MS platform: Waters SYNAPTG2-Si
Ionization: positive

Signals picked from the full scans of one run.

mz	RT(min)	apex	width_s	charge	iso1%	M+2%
417.337	9.82	1.9e3	29	-	-	-
371.319	9.84	9.9e3	10	1	22	-
381.524	9.84	3.8e3	7	-	-	-
214.252	9.84	2.0e3	5	-	-	-
387.201	9.84	1.7e3	7	-	-	-
381.576	9.84	1.4e3	5	-	-	-
524.363	9.84	1.4e3	11	-	-	-
288.290	9.86	6.2e3	6	-	-	-
381.466	9.86	4.6e3	11	-	-	-
439.341	9.86	3.3e3	16	-	-	-
425.218	9.86	3.3e3	39	-	-	-
447.347	9.86	2.4e3	36	-	-	-
299.391	9.86	2.3e3	8	-	-	-
237.182	9.86	1.9e3	15	-	-	-
269.175	9.86	1.9e3	52	-	-	-
271.185	9.86	1.7e3	6	-	-	-
230.248	9.87	8.1e3	7	-	-	-
376.344	9.87	7.0e3	10	-	-	-
341.242	9.87	3.3e3	43	-	-	-
341.190	9.87	2.5e3	8	-	-	-
439.233	9.87	2.0e3	16	-	-	-
317.158	9.87	2.0e3	7	-	-	-
377.342	9.87	1.8e3	11	-	-	-
329.214	9.87	1.6e3	9	-	-	-
442.264	9.87	1.4e3	6	-	-	-
199.135	9.87	1.4e3	5	-	-	-
325.164	9.89	4.8e3	67	-	-	-
413.215	9.89	2.7e3	13	-	-	-
351.216	9.89	2.5e3	31	-	-	-
411.240	9.89	2.2e3	19	-	-	-
263.162	9.89	2.1e3	21	-	-	-
441.206	9.89	1.9e3	14	-	-	-
443.262	9.89	1.7e3	38	-	-	-
489.229	9.89	1.7e3	5	-	-	-
466.270	9.89	1.6e3	8	-	-	-
563.299	9.89	1.6e3	11	-	-	-
499.286	9.89	1.4e3	6	-	-	-
287.271	9.91	3.5e3	7	-	-	-
381.192	9.91	2.9e3	42	-	-	-
497.386	9.91	2.7e3	28	-	-	-
